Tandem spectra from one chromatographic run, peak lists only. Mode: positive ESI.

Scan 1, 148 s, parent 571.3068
mz	relative abundance
70.0104	1053
86.0104	228
86.0470	411
102.0095	232
116.0275	433
120.0403	175
127.0468	388
129.0627	273
133.0213	745
143.0440	192
155.0451	332
171.0443	354
173.0607	189
197.0999	520
212.0764	227
213.0616	1267
213.0969	820
214.0651	158
214.1037	154
215.1131	4260
216.1156	635
225.0978	454
226.0977	179
230.0896	10000
231.0923	1436
232.0963	265
243.1107	2295
244.1096	360
245.1110	159
261.1060	176
304.1310	155
329.1692	701
342.1878	381
417.1696	201
417.1950	182
571.3115	152

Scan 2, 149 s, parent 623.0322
mz	relative abundance
155.0471	637
187.0766	388
289.9254	485
331.9369	602
351.9479	483
357.1660	647
393.9594	1442
413.9672	1225
415.9641	1073
454.2234	1954
455.2257	459
455.9788	1132
457.9786	393
475.9882	1796
477.9845	2724
540.0035	8014
541.0067	724
558.0135	2828
623.0328	10000

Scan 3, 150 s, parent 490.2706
mz	relative abundance
70.0112	640
86.0468	867
110.0264	375
116.0284	1578
127.0456	587
129.0621	518
150.0561	1766
164.0722	1312
180.0717	1182
182.0881	587
198.0833	2064
212.1015	3804
213.1052	418
216.0968	10000
217.0994	882
230.1152	1949
231.1174	476
234.1102	2817
235.1107	381
263.1552	6011
264.1591	970
265.1709	1188
291.1521	3416
292.1552	569
293.1691	1558
307.1500	531
311.1802	4624
312.1833	968
321.1656	1125
329.1916	1130
338.1979	416
339.1798	986
347.2050	522
406.2236	1078
407.2256	426
436.2351	531

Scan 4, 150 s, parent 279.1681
mz	relative abundance
70.0110	1094
74.0073	482
84.0310	2930
86.0480	1198
98.9291	3604
116.0276	4036
116.9435	2306
117.0334	349
120.0403	690
127.0452	370
129.0620	10000
130.0639	643
134.9575	970
139.0470	410
152.9732	534
158.9630	821
176.9573	823
176.9781	451
177.0701	368
181.0991	356
183.1185	719
185.1324	520
191.0538	330
194.9783	933
195.0841	489
210.1340	743
212.1108	603
212.9845	479
225.1360	356
227.1121	413
228.1438	776
230.1261	1494
231.1273	472
256.1441	2178
267.1647	344
270.1638	565

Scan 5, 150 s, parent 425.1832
mz	relative abundance
102.0097	635
110.0268	1125
114.0132	553
116.0282	1256
120.0385	2418
128.0306	559
129.0608	743
132.0414	938
136.0404	743
143.0436	586
146.0589	770
156.0443	533
162.0569	710
171.0449	651
174.0606	677
186.0646	704
197.0983	746
198.0626	2544
202.0561	803
213.0966	668
214.0958	612
228.0792	540
246.0895	1477
247.0958	763
263.1172	1000
264.1018	10000
265.1087	1477
289.1350	1165
341.1361	5796
342.1385	1010
343.1610	589
371.1510	691
381.1482	687
389.1591	4517
390.1625	967
407.1739	1299

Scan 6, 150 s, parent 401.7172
mz	relative abundance
70.0109	2771
83.9950	923
84.0309	1956
86.0465	941
116.0286	1267
120.0393	1370
129.0618	4829
130.0092	1304
132.0621	1231
136.0366	7563
143.0446	1472
143.0824	1032
147.0410	4568
155.0825	845
169.0996	978
171.0429	1816
171.0795	1020
181.1032	1449
183.0895	875
185.0633	1068
202.0950	887
215.1127	809
226.0964	1110
227.0781	1484
233.1022	1141
244.1067	10000
245.1106	1044
256.1183	1026
261.1046	839
271.1958	881
281.1783	1261
284.1442	1068
288.1909	875
299.1901	2233
345.2094	941
396.2502	1732

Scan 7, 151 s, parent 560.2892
mz	relative abundance
70.0111	1375
84.0305	381
86.0091	561
86.0474	795
101.0246	449
120.0399	436
127.0455	1022
129.0621	1570
141.0614	349
155.0471	2086
156.0473	445
157.0999	516
171.0436	1696
171.0791	490
183.1199	682
185.0627	564
199.0808	378
203.0744	2678
213.0633	372
213.0975	599
215.1115	436
217.0924	10000
218.0978	987
230.1268	964
231.0727	4873
232.0747	852
244.1055	593
256.1439	500
261.1049	343
268.1125	423
270.1260	721
272.1400	413
299.1492	388
329.2028	907
330.1877	836
415.1850	375

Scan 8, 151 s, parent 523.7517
mz	relative abundance
70.0107	2842
84.0309	1119
86.0463	1473
101.0279	887
102.0085	656
110.0257	1653
127.0459	1497
129.0623	3225
130.0110	829
155.0483	1177
171.0428	963
187.0434	649
187.0797	771
201.0952	1207
212.0864	853
213.0974	1114
217.0919	10000
218.0959	760
227.0889	679
229.0934	911
231.0674	714
244.0711	1241
244.1056	3777
245.0898	2251
254.1241	707
309.1341	783
310.1564	1056
314.1565	1827
337.0904	771
339.1853	952
359.1103	789
376.1303	754
425.1897	649
438.2133	2471
469.2168	806
521.2759	644

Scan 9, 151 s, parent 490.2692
mz	relative abundance
70.0115	892
84.0306	1096
86.0101	1344
86.0463	2101
110.0267	873
116.0274	2229
120.0385	1276
127.0462	941
129.0625	828
136.0366	970
150.0560	1659
155.0467	1134
164.0741	1504
171.0424	760
180.0712	837
182.0845	912
185.1339	770
198.0864	2129
212.1021	5669
213.1023	741
215.1126	1137
216.0977	10000
217.0996	1324
230.1139	2423
234.1110	3325
235.1155	895
263.1549	7788
264.1577	1353
291.1525	3650
293.1674	1443
311.1806	4529
312.1867	983
329.1927	1688
339.1798	1340
347.2033	728
406.2223	1566

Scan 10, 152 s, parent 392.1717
mz	relative abundance
70.0112	3430
83.9940	730
84.0304	712
84.9791	450
86.0087	510
86.0463	1194
110.0273	1713
112.0433	537
116.0270	1359
120.0387	8193
127.0453	496
129.0623	1093
130.0110	881
136.0378	6313
143.0422	478
148.9870	1625
149.0226	574
155.0500	436
166.0547	735
171.0448	648
181.0652	735
183.1188	514
185.1384	496
197.0735	753
199.0751	478
217.1074	781
240.1145	579
245.0912	10000
246.0984	1606
247.0957	454
249.1023	519
249.1351	937
274.9557	661
275.1042	519
292.9677	1111
309.1735	542

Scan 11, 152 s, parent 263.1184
mz	relative abundance
70.0113	420
83.9941	216
84.0311	293
86.0100	1075
91.0040	230
98.9290	442
99.9322	224
102.9237	234
103.0086	1031
107.0032	383
110.0269	539
114.0120	1382
115.0125	220
116.0275	676
116.9432	656
120.0387	10000
121.0426	1019
126.0008	329
129.0640	202
131.0099	430
134.9579	200
136.0376	504
152.0236	297
156.9887	202
157.0633	254
157.9975	446
169.0252	293
170.0364	4392
170.0628	678
171.0374	412
180.9990	216
185.9633	313
190.0945	299
200.9887	478
233.1071	510
261.1032	997

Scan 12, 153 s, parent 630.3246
mz	relative abundance
70.0105	254
84.0312	126
86.0471	103
120.0387	368
129.0627	631
130.0101	255
147.0400	1593
173.0963	228
199.0428	131
201.0951	152
216.0716	169
217.1079	148
222.0983	310
226.0942	145
227.0776	450
231.1244	102
240.1111	806
241.1120	172
244.1066	10000
245.1080	1497
246.1118	172
304.1491	149
309.1755	179
329.1672	332
337.1731	231
359.1943	212
369.1811	714
370.1825	207
387.1924	803
388.1955	125
391.1877	991
392.1920	243
456.2533	209
484.2500	345
485.2530	109
630.3252	2668

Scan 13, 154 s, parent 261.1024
mz	relative abundance
67.9959	309
86.0097	1860
91.0080	220
93.0219	277
98.9287	3665
99.9345	180
101.9043	340
103.0097	818
104.0128	203
114.0114	2440
115.0155	218
116.0288	171
116.9431	2269
120.0388	10000
121.0419	779
126.0011	290
130.0258	174
131.0095	326
134.9586	912
136.0378	289
148.0399	192
152.9711	645
157.9976	268
158.9623	232
169.0282	503
170.0361	5410
170.0613	736
171.0397	480
171.0658	259
176.9755	203
182.9798	168
185.9622	298
200.9877	291
215.0945	211
233.1046	696
261.1021	1116

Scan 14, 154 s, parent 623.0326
mz	relative abundance
289.9254	414
331.9378	654
351.9467	567
393.9592	1548
413.9671	1063
415.9631	1000
455.9812	1299
457.9779	415
475.9871	1787
477.9839	2940
478.9830	424
540.0024	7513
541.0096	957
558.0152	2620
623.0327	10000

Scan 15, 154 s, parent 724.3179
mz	relative abundance
70.0115	1016
120.0405	989
127.0453	980
129.0612	716
157.0627	1025
167.0501	774
169.0631	1311
171.0460	1096
185.0633	3003
189.0587	908
217.0560	3687
217.0944	725
222.0962	707
253.0989	2399
256.1071	698
288.1020	2957
314.1338	1423
318.1158	1531
322.1243	712
332.1480	1069
333.1487	626
340.1365	1052
357.1650	658
385.1638	1324
419.1830	1069
437.1961	10000
438.1973	2729
454.1865	1083
454.2204	1204
472.1949	971
508.2367	2120
511.2460	926
601.2581	1454
721.3923	801
722.3951	747
724.3171	2389

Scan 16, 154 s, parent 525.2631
mz	relative abundance
70.0103	2385
84.0310	634
86.0096	1508
86.0468	1638
102.0084	676
110.0277	1207
116.0287	1475
120.0405	1127
127.0466	2197
129.0603	1671
130.0082	1272
136.0357	1122
143.0467	601
147.0404	4272
148.0419	577
155.0466	3667
159.0406	587
166.0542	587
171.0438	2888
197.1009	667
209.0644	582
212.0791	779
213.0975	1047
215.1129	1694
216.1003	751
226.1318	568
227.0791	1427
244.1069	10000
245.1095	1958
254.1275	765
261.1046	681
266.1074	573
270.1263	840
272.1438	1864
309.1286	953
439.2191	596

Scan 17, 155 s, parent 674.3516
mz	relative abundance
70.0102	449
110.0294	388
116.0260	278
120.0392	308
127.0470	406
129.0670	245
130.0139	446
136.0375	399
143.0799	376
147.0397	1385
155.0492	341
156.0407	222
171.0452	1373
171.0796	285
183.1181	353
213.0956	754
214.1001	229
227.0753	378
229.0965	222
230.0581	220
233.1058	2107
234.1076	336
243.1050	262
244.1070	10000
245.1105	1126
261.1016	1170
268.1427	561
279.1113	236
331.1510	332
332.1283	262
376.1733	273
407.1889	598
414.2250	558
504.2419	2888
505.2438	967
672.3381	710

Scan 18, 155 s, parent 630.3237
mz	relative abundance
70.0104	313
86.0465	311
120.0382	333
127.0475	180
129.0622	712
130.0089	196
147.0401	1632
155.0475	206
171.0433	196
217.1060	219
222.0986	361
226.0945	139
227.0781	630
240.1105	865
241.1156	150
244.1062	10000
245.1088	1516
246.1121	157
304.1471	159
309.1753	166
314.1549	146
325.1368	195
329.1660	215
337.1744	324
359.1929	288
369.1812	807
370.1840	167
387.1924	910
388.1964	156
391.1867	1028
392.1932	192
422.1949	207
456.2559	195
484.2512	407
592.2766	153
630.3247	2043

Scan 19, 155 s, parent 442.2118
mz	relative abundance
70.0109	2311
74.0081	1456
83.9945	3706
86.0469	5586
101.0242	2869
102.0109	3447
110.0268	9756
116.0281	8247
127.0462	1953
129.0622	8076
136.0375	1945
140.0326	5234
155.0497	2585
156.0424	1846
159.0421	1495
171.0428	1625
181.0309	2136
185.0624	3340
197.0987	1785
199.0436	2296
203.0747	10000
213.0609	1594
213.0974	7222
217.0569	9521
226.0936	1655
227.0421	2998
231.0719	2793
235.0936	3838
244.1076	3730
245.0547	7759
246.0586	1761
251.1296	2258
253.1078	4409
346.1125	1578
358.1487	1761
374.1101	2083

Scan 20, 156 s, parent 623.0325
mz	relative abundance
289.9263	411
331.9386	771
351.9477	794
353.9433	447
373.9506	371
393.9596	1435
413.9663	1039
415.9635	1194
455.9809	1301
457.9790	440
475.9873	1687
477.9846	3172
540.0024	7827
541.0035	873
558.0145	2940
623.0320	10000

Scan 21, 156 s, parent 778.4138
mz	relative abundance
127.0461	850
155.0470	2032
156.0473	221
183.1230	375
187.0776	1052
188.0820	229
211.0828	172
217.0950	213
240.1498	208
244.1107	290
250.1370	215
268.1107	640
268.1449	315
309.1354	233
314.1546	175
325.1369	665
325.1726	660
357.1625	1417
358.1701	308
394.2338	853
395.2379	196
422.2303	973
423.2351	279
454.2228	6763
455.2254	1345
456.2316	327
493.2379	258
511.2479	3430
512.2493	992
535.2892	203
564.3096	189
592.3094	848
593.3157	219
721.3929	264
760.4075	232
778.4133	10000

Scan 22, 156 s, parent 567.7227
mz	relative abundance
70.0105	2920
86.0108	2286
86.0473	3792
101.0271	1583
127.0459	2286
129.0632	3853
143.0443	2778
155.0470	2198
171.0448	5376
183.1193	4846
186.0946	3447
211.1170	3008
213.0963	10000
226.0585	2727
229.1322	2041
243.0855	5444
244.0746	2023
244.1064	2515
255.1252	1680
278.1276	2313
343.6618	1750
353.2042	2418
356.1798	4214
411.7188	3667
412.2237	2234
416.1319	1899
429.1986	1908
438.2238	2437
442.2299	3596
496.7572	8125
497.2564	2886
511.1782	3193
529.2177	1627
555.2870	5293
556.2897	2137
567.7169	4458

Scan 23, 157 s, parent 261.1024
mz	relative abundance
86.0094	692
95.0146	208
98.9286	10000
99.9347	216
100.9313	205
110.0268	806
114.0120	917
116.9443	4038
117.9464	246
119.9192	241
120.0388	3386
121.0415	629
127.0359	191
129.0616	346
130.0251	274
131.0068	191
134.9577	2279
139.9646	246
152.9712	1415
156.9947	399
158.9617	612
159.9703	330
167.9480	252
169.0324	222
170.0353	2637
170.0663	238
176.9743	673
182.9741	482
185.9634	606
190.0966	222
194.9896	496
196.9811	255
200.9537	266
200.9891	1271
259.0782	205
261.1058	504

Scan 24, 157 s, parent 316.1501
mz	relative abundance
70.0111	1720
86.0467	207
98.9282	201
104.0077	504
104.9882	287
112.0439	936
112.0690	160
115.0429	247
129.0633	154
140.0438	218
141.0660	297
149.0238	1149
153.0292	196
155.0827	428
157.0735	433
175.0890	145
176.9569	199
183.0937	1316
184.0928	156
185.0630	315
194.9713	223
195.0471	483
200.1220	2096
201.0958	360
201.1239	249
212.0755	141
213.0610	1169
227.0893	845
229.1299	754
230.0896	163
255.0869	975
272.1154	10000
273.1184	1464
274.1203	178
297.1505	179
298.1355	215

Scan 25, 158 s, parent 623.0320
mz	relative abundance
244.1062	444
287.9289	391
329.9419	406
331.9390	1010
351.9471	747
353.9427	383
393.9612	1703
413.9686	1286
415.9641	1087
455.9802	1530
457.9772	410
475.9846	1669
477.9849	3005
540.0033	7889
541.0041	872
558.0137	2675
623.0320	10000

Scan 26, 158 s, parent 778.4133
mz	relative abundance
70.0094	499
86.0462	562
127.0468	1194
155.0479	2405
171.0428	774
187.0769	1331
227.0767	528
244.1081	1119
245.1034	395
250.1325	595
268.1063	1169
268.1389	457
325.1423	707
325.1664	907
326.1375	524
357.1638	2325
358.1639	641
394.2311	732
399.2128	524
400.2156	453
422.2302	1152
438.2257	433
454.2228	8369
455.2231	1472
456.2277	645
496.7575	857
497.2615	715
511.2471	4106
512.2484	873
535.2840	662
592.3053	978
593.3074	416
631.3351	495
775.3559	753
776.3414	545
778.4144	10000

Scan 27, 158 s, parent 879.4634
mz	relative abundance
127.0482	313
155.0470	790
171.0419	231
183.1194	389
187.0784	751
230.0876	215
240.1471	223
244.1076	323
256.1066	469
268.1096	412
268.1466	375
325.1371	750
341.2048	477
357.1632	1169
358.1687	385
381.1982	238
398.2310	491
426.2302	477
454.2237	10000
455.2255	3171
456.2323	747
495.2902	393
505.2712	514
511.2469	5977
512.2510	1292
523.2795	878
524.2827	446
637.3439	240
693.3562	987
694.3671	315
721.3908	1589
722.3990	703
778.4037	342
861.4478	305
877.4381	215
879.4652	9263

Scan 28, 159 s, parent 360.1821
mz	relative abundance
70.0108	3735
71.0152	121
83.9935	153
84.0312	190
86.0470	410
98.0134	164
104.0080	1718
104.9880	173
106.0050	144
110.0270	190
116.0277	1192
120.0388	2981
121.0426	245
125.0309	106
129.0631	283
132.0632	240
153.0664	235
163.0416	115
181.0667	540
183.1187	352
201.0777	469
213.0969	2554
214.1001	266
217.1083	796
218.1079	201
229.0796	174
229.1306	10000
230.1338	1351
231.1338	143
263.1164	124
292.9663	205
312.1760	316
360.1817	149

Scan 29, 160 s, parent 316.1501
mz	relative abundance
70.0114	1322
83.9950	247
86.0476	407
98.9289	755
104.0059	435
104.9881	969
110.0276	723
112.0427	919
120.0371	482
129.0625	320
134.9575	346
141.0657	271
149.0236	5122
150.0272	707
155.0830	580
157.0732	309
174.1079	250
175.0880	348
176.9594	729
183.0923	1025
185.0629	341
194.9705	1195
195.0474	484
200.1203	1345
201.0949	734
212.9827	596
213.0604	1562
215.9570	355
227.0892	760
229.1298	779
255.0860	729
272.1157	10000
273.1183	1038
274.9511	287
292.9692	551
298.1330	370

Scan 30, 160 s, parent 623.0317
mz	relative abundance
269.9153	416
289.9274	402
331.9397	747
351.9447	680
393.9594	1348
413.9674	868
415.9643	1014
455.9794	1015
457.9771	363
475.9890	1230
477.9835	2749
540.0015	7826
541.0070	740
558.0135	2517
623.0318	10000

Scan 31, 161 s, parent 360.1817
mz	relative abundance
70.0106	4622
71.0157	331
84.0315	168
86.0455	419
93.0217	169
98.0121	265
104.0074	2081
110.0262	284
116.0279	1823
117.0305	198
120.0389	4121
121.0432	347
126.0124	148
129.0624	569
132.0596	149
141.0667	162
153.0687	202
158.0585	147
159.0532	154
181.0669	469
183.1175	475
184.1222	194
188.0397	176
201.0759	337
213.0972	4583
214.1005	507
215.1127	154
217.1083	1001
218.1105	326
229.1306	10000
230.1336	619
245.1055	216
263.1191	185
292.9662	307
312.1784	236
360.1815	154

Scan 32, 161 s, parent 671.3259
mz	relative abundance
70.0108	352
171.0447	130
189.0581	161
195.0850	226
197.0993	205
199.0422	252
199.0802	321
213.0605	136
213.0985	213
217.0557	218
227.0786	806
243.1115	386
244.1068	320
245.0877	136
261.1249	249
278.0930	148
296.1076	890
296.1427	308
314.1201	135
324.1406	834
325.1442	159
340.1730	176
342.1541	664
343.1528	143
358.1857	2382
359.1876	449
393.1662	143
437.2311	207
438.2338	154
455.2428	10000
456.2467	2583
457.2518	345
522.2132	179
542.2786	152
653.3109	155
671.3269	274

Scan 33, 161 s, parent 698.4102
mz	relative abundance
70.0108	594
86.0467	365
143.0818	826
171.0439	419
171.0804	947
183.1188	3647
199.0816	714
211.1178	4685
212.1187	746
215.1110	626
217.0925	7202
218.0971	1113
268.1460	2542
269.1495	504
284.1798	351
294.1640	1956
295.1690	433
300.1390	692
302.1548	354
312.1761	10000
313.1788	1414
318.1501	5493
319.1543	1054
339.1875	437
365.2077	415
381.2418	905
383.2184	1401
454.2939	467
464.2814	403
482.2924	2961
483.2941	1004
510.2901	791
511.2916	388
528.2991	5508
529.3002	1699
698.4121	556

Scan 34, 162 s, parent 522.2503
mz	relative abundance
70.0097	1080
86.0109	2034
86.0463	637
110.0284	399
112.0332	341
120.0379	891
127.0488	499
129.0630	790
132.0632	585
136.0369	2284
137.0402	333
143.0436	3096
143.0799	742
171.0446	4568
189.0941	1371
193.0688	2003
200.0622	339
212.0474	526
213.0980	1218
221.0677	468
228.0751	405
229.0793	396
229.1310	909
230.0632	442
246.0888	368
248.0748	841
264.1043	746
284.1408	479
302.1536	10000
303.1583	1642
325.1419	572
343.1539	499
438.2001	924
439.2033	685
468.2085	429
486.2195	823

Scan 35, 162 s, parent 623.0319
mz	relative abundance
331.9388	759
351.9459	438
353.9415	410
393.9605	1295
413.9663	831
415.9633	1033
455.9809	1303
475.9872	1383
477.9843	2830
540.0040	7496
541.0057	862
558.0139	2513
623.0334	10000

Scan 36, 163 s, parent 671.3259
mz	relative abundance
70.0115	960
83.9944	355
102.0095	281
116.0307	258
127.0452	331
129.0640	454
155.0469	344
171.0441	466
187.0761	238
195.0833	317
199.0445	287
199.0759	312
211.1181	279
213.0611	314
213.0952	724
215.1105	285
227.0791	1278
242.0986	255
243.1140	432
244.1083	684
268.1086	341
278.0985	285
296.1062	767
296.1413	498
297.1421	255
314.1193	282
324.1389	974
325.1450	368
340.1718	254
342.1541	898
358.1867	3218
359.1905	592
455.2430	10000
456.2474	3091
457.2481	668
671.3210	456

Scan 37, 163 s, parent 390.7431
mz	relative abundance
70.0114	3169
84.0308	3047
86.0468	997
110.0279	1165
116.0284	525
120.0386	968
129.0616	2883
130.0111	2267
136.0357	604
147.0398	4702
148.9868	955
159.0770	718
169.1011	1102
181.1023	2720
183.1190	2333
184.1217	754
188.0421	1287
189.0465	532
197.1002	1289
197.1363	2041
200.1465	771
205.0710	574
210.1324	574
211.1178	1584
213.1338	600
227.0792	1771
229.1278	932
244.1069	10000
245.1107	1224
271.1425	1105
305.0661	518
310.1952	830
323.2279	2004
324.2258	591
341.2417	2556
342.2447	768

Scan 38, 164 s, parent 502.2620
mz	relative abundance
83.9942	1154
84.0296	1309
86.0467	1508
110.0278	1000
116.0288	3701
120.0383	4111
129.0630	7080
136.0385	890
139.0483	1240
164.0736	1174
171.0455	776
183.1178	927
186.0953	780
212.1004	2690
217.0924	858
222.0978	1553
229.1303	1296
230.1140	10000
231.1213	1089
240.1122	5317
241.1119	1248
248.1272	979
263.1174	3181
304.1506	931
355.1709	1328
359.1939	2539
369.1823	2430
370.1834	931
387.1912	4631
388.1964	967
420.2423	2561
450.2452	837
468.2659	2430
469.2651	772
486.2810	1052
502.2650	914

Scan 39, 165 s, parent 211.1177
mz	relative abundance
70.0110	7998
71.0150	542
71.9903	1763
83.0100	1131
85.0370	361
86.0474	2034
95.0131	483
96.0309	706
98.0134	6055
104.9878	356
110.0267	828
114.0480	4456
115.0493	404
125.0319	568
126.0361	526
127.0443	1110
130.9235	1381
132.9190	367
137.0342	797
138.0889	8447
139.0910	685
140.9212	377
148.9362	759
150.9363	945
151.0519	393
153.0322	1376
154.0385	6885
155.1198	1891
166.9543	425
169.0441	382
183.1179	3235
184.1205	568
194.0860	717
209.1006	738
211.1177	10000

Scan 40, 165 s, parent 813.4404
mz	relative abundance
183.1188	2137
184.1238	375
187.0408	961
199.0796	533
211.1169	3381
217.0931	3728
218.0968	444
228.1457	662
244.1069	990
268.1444	415
284.1815	448
286.1216	1337
294.1637	1975
295.1667	373
312.1755	8320
313.1784	1462
314.1854	334
318.1492	4822
319.1536	639
355.1899	486
383.1824	1703
411.2508	416
468.2766	325
496.2714	1455
498.2506	1193
510.2898	750
528.2992	10000
529.3044	3127
530.3057	673
569.3280	379
579.3101	706
597.3232	5117
598.3270	1583
599.3335	446
627.3717	707
813.4407	2468

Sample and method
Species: Bacteroides vulgatus
MS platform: impact HD
Strain: ATCC 8482
Setting: anaerobic
Medium: diluted BHI
Time: 48 h
Extract: 50% methanol-water
Treatment: no supplement (control)
Dataset: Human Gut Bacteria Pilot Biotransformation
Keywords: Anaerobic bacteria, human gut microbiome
